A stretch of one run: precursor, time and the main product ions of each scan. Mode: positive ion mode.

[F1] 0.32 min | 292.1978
180.099,"100" 118.086,"64" 175.119,"34" 135.003,"28" 96.922,"26" 176.041,"22" 140.068,"21" 164.920,"15" 164.029,"11" 98.919,"10" 174.014,"9" 80.948,"8" 165.014,"7" 158.030,"7" 203.015,"7" 120.003,"7" 177.025,"6" 134.019,"5" 292.196,"5" 177.061,"4" 251.101,"4" 104.992,"3" 265.015,"3" 207.996,"3" 119.090,"3" 62.982,"3" 82.945,"3" 192.993,"3"

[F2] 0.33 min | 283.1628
166.084,"100" 140.068,"57" 283.163,"21" 167.087,"7" 162.014,"3" 141.072,"3" 80.948,"2" 169.986,"2" 158.030,"2" 214.056,"1" 74.096,"1" 96.922,"1" 214.006,"1"

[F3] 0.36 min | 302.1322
189.073,"100" 80.948,"34" 136.048,"20" 82.945,"10" 132.987,"9" 190.077,"7" 62.982,"7" 184.980,"7" 158.118,"5" 191.041,"4" 177.025,"4" 244.079,"4" 182.079,"4" 135.003,"4" 164.920,"3" 187.058,"3" 242.938,"3" 144.102,"3" 143.031,"3" 242.984,"3" 118.086,"2" 86.060,"2" 260.081,"2" 171.077,"2" 61.040,"2" 162.051,"2" 185.960,"2" 186.912,"2"

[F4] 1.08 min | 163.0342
139.982,"100" 140.030,"42" 84.960,"32" 141.025,"27" 139.029,"26" 163.034,"24" 116.966,"21" 80.945,"10" 138.986,"9" 117.055,"9" 140.982,"8" 100.024,"8" 102.970,"7" 99.044,"5" 143.997,"5" 146.081,"5" 98.955,"4" 136.076,"4" 122.019,"4" 118.065,"4" 138.034,"3" 120.981,"3" 107.085,"3" 146.060,"3" 69.034,"3" 118.035,"3" 144.066,"3" 93.070,"3"

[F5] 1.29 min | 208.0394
190.077,"100" 84.960,"41" 148.067,"28" 143.997,"21" 184.969,"15" 147.064,"14" 146.060,"10" 125.986,"9" 117.055,"9" 102.970,"8" 191.079,"6" 189.074,"5" 57.034,"5" 146.088,"4" 161.099,"4" 75.044,"3" 185.988,"3" 144.081,"3" 162.007,"3" 120.981,"3" 167.977,"2" 172.066,"2" 159.092,"2" 124.073,"2" 145.084,"2" 131.070,"2" 174.985,"1" 167.013,"1"

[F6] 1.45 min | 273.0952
273.095,"100" 188.985,"23" 146.974,"9" 249.006,"4" 213.073,"3" 164.985,"3" 206.995,"2" 170.974,"2" 189.988,"2" 150.969,"2" 132.958,"1" 231.986,"1" 208.955,"1" 176.984,"1" 230.010,"1" 175.961,"1" 230.995,"1" 83.085,"1" 158.974,"1" 84.960,"1"

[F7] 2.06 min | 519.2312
269.126,"100" 210.053,"65" 182.058,"29" 159.065,"15" 270.129,"13" 211.056,"7" 381.299,"7" 183.061,"3" 280.263,"1"

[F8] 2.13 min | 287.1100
287.110,"100" 113.060,"20" 114.063,"1" 69.034,"1"

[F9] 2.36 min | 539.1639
289.060,"100" 191.023,"69" 247.049,"59" 173.012,"36" 233.033,"36" 307.070,"27" 265.059,"26" 229.038,"22" 205.038,"22" 187.028,"21" 98.975,"19" 116.986,"14" 131.002,"14" 331.070,"12" 149.012,"12" 209.033,"10" 112.991,"9" 290.063,"8" 497.155,"8" 169.017,"8" 189.007,"7" 134.997,"7" 251.044,"5" 223.049,"5" 170.996,"4" 248.052,"4" 175.028,"4" 214.038,"4"

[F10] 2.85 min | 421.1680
421.168,"100" 361.147,"12" 362.150,"2" 301.125,"1"

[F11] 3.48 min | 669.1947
289.059,"100" 331.070,"58" 307.070,"30" 233.033,"25" 247.049,"24" 191.023,"24" 377.075,"23" 173.012,"19" 229.038,"15" 265.060,"9" 113.060,"9" 290.063,"8" 98.975,"8" 215.023,"6" 332.073,"6" 173.081,"5" 349.081,"5" 275.044,"5" 116.986,"5" 271.049,"5" 187.028,"4" 251.044,"4" 177.007,"3" 330.086,"3" 378.079,"2" 209.034,"2" 372.096,"2" 214.039,"2"

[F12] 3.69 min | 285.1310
285.131,"100" 156.012,"1" 168.072,"1" 69.070,"1" 167.068,"1" 81.070,"1" 248.246,"1"

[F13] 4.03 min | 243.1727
182.154,"100" 200.165,"75" 81.070,"21" 225.160,"14" 183.157,"10" 224.063,"9" 201.168,"8" 95.086,"5" 56.050,"4" 203.057,"4" 67.054,"4" 147.117,"3" 208.133,"3" 117.055,"3" 84.081,"3" 127.075,"3" 173.046,"3" 70.065,"3" 145.086,"2" 159.065,"2" 182.052,"2" 99.081,"2" 152.041,"2" 123.117,"2" 135.117,"2" 165.127,"2" 207.101,"2" 161.046,"2"

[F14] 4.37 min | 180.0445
140.068,"100" 56.965,"46" 97.991,"28" 116.002,"18" 74.096,"7" 139.018,"6" 116.972,"4" 121.101,"3" 105.034,"3" 157.993,"3" 139.988,"2" 134.013,"2" 125.015,"2" 95.086,"2" 138.055,"2" 123.081,"2" 111.968,"2" 81.070,"2" 135.116,"2" 107.085,"1" 93.070,"1" 135.081,"1" 155.975,"1" 67.054,"1" 120.053,"1" 163.046,"1" 119.086,"1" 120.044,"1"

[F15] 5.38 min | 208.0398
84.960,"100" 143.997,"48" 125.986,"29" 167.013,"21" 102.970,"17" 117.055,"6" 162.007,"6" 120.981,"5" 73.065,"4" 189.164,"4" 95.086,"3" 81.070,"3" 57.034,"3" 120.081,"2" 109.101,"2" 69.070,"2" 185.987,"2" 93.070,"2" 107.086,"2" 121.101,"2" 133.101,"2" 83.086,"2" 167.977,"2" 165.113,"2" 115.964,"2" 119.086,"2" 147.117,"1" 145.000,"1"

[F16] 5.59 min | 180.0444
140.068,"100" 56.965,"49" 97.991,"30" 116.002,"17" 116.972,"17" 139.988,"14" 139.018,"9" 74.096,"8" 161.133,"5" 95.086,"5" 81.070,"5" 98.975,"4" 134.996,"4" 116.985,"4" 121.101,"4" 135.117,"3" 105.034,"3" 138.055,"3" 139.112,"3" 133.101,"2" 107.085,"2" 119.086,"2" 155.975,"2" 57.070,"2" 93.070,"2" 67.054,"2" 134.013,"2" 158.012,"2"

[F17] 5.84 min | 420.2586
359.144,"100" 261.107,"36" 159.065,"30" 360.147,"21" 104.992,"14" 279.118,"14" 377.154,"12" 243.097,"12" 255.159,"9" 317.134,"9" 117.055,"8" 319.194,"4" 57.034,"4" 262.111,"4" 337.205,"4" 357.150,"4" 361.150,"3" 197.039,"3" 179.029,"3" 378.156,"3" 315.140,"2" 135.117,"2" 86.096,"2" 160.068,"2" 221.040,"2" 302.135,"2" 335.143,"2" 318.138,"2"

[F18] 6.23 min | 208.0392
84.960,"100" 143.997,"47" 125.986,"29" 167.013,"27" 102.970,"17" 73.065,"6" 120.981,"6" 162.007,"5" 117.055,"5" 115.964,"5" 95.085,"4" 81.070,"3" 57.034,"3" 191.107,"3" 120.081,"2" 165.113,"2" 185.023,"2" 109.101,"2" 59.049,"2" 67.054,"2" 149.133,"2" 121.101,"2" 93.070,"2" 107.086,"2" 145.000,"2" 75.044,"1" 149.060,"1" 133.975,"1"

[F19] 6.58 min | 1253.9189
184.073,"100" 104.107,"15" 758.567,"12" 496.339,"12" 1253.903,"4" 125.000,"4" 759.571,"4" 185.077,"3" 497.343,"2" 478.329,"2"

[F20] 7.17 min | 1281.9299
184.073,"100" 104.107,"16" 758.567,"11" 524.371,"11" 1281.934,"5" 125.000,"4" 759.571,"4" 185.077,"3" 525.374,"2" 506.360,"2"

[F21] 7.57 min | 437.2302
373.188,"100" 396.204,"76" 243.089,"24" 374.191,"22" 355.177,"21" 397.207,"19" 203.021,"18" 299.115,"15" 312.123,"9" 187.026,"9" 437.232,"7" 189.006,"7" 413.193,"7" 226.037,"7" 185.011,"7" 340.142,"6" 199.027,"6" 199.063,"5" 327.146,"5" 356.179,"5" 326.138,"5" 245.105,"5" 155.010,"4" 189.042,"4" 201.042,"4" 171.031,"4" 215.058,"4" 185.047,"4"

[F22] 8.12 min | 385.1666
233.190,"100" 121.065,"18" 234.193,"17" 272.074,"7" 164.016,"7" 189.006,"6" 385.167,"5" 163.112,"5" 57.070,"3" 212.021,"3" 136.022,"3" 174.990,"2" 211.027,"2" 162.104,"2" 140.985,"2" 122.068,"2" 235.197,"1" 209.011,"1" 184.073,"1" 237.042,"1" 169.016,"1" 186.990,"1" 215.020,"1" 170.995,"1" 177.021,"1" 273.077,"1" 152.017,"1" 155.000,"1"

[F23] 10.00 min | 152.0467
111.020,"100" 112.018,"39" 88.004,"21" 89.002,"8" 110.020,"7" 100.014,"4" 115.964,"4" 97.010,"3" 78.999,"3" 138.980,"3" 87.004,"2" 110.071,"2" 133.975,"2" 101.011,"2" 98.007,"1" 69.993,"1" 117.959,"1" 79.996,"1" 113.964,"1" 132.035,"1" 111.079,"1"

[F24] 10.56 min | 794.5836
184.073,"100" 86.096,"16" 146.982,"15" 125.000,"4" 185.077,"4" 60.081,"2" 780.550,"2" 81.070,"2" 95.086,"2" 71.073,"2" 597.489,"1" 69.070,"1" 734.519,"1" 104.107,"1" 57.070,"1" 67.054,"1" 71.086,"1" 652.535,"1"

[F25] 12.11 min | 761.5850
184.073,"100" 185.077,"15" 86.096,"11" 186.078,"6" 125.000,"5" 60.081,"2" 104.107,"2" 87.100,"1"

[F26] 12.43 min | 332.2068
84.960,"100" 253.880,"86" 266.873,"84" 264.873,"56" 309.871,"52" 237.908,"48" 267.900,"45" 266.907,"44" 284.884,"44" 238.912,"37" 240.912,"33" 308.872,"32" 248.900,"32" 308.900,"31" 281.875,"29" 285.854,"28" 282.881,"28" 289.923,"26" 265.903,"26" 244.889,"23" 254.889,"23" 289.889,"21" 268.870,"19" 290.918,"19" 285.910,"19" 236.879,"18" 286.879,"17" 222.902,"17"

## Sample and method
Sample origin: Baboon
Acquired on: Q Exactive
Study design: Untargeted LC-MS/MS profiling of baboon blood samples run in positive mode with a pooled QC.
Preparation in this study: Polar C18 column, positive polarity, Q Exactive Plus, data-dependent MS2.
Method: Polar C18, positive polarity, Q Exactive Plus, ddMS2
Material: blood
Data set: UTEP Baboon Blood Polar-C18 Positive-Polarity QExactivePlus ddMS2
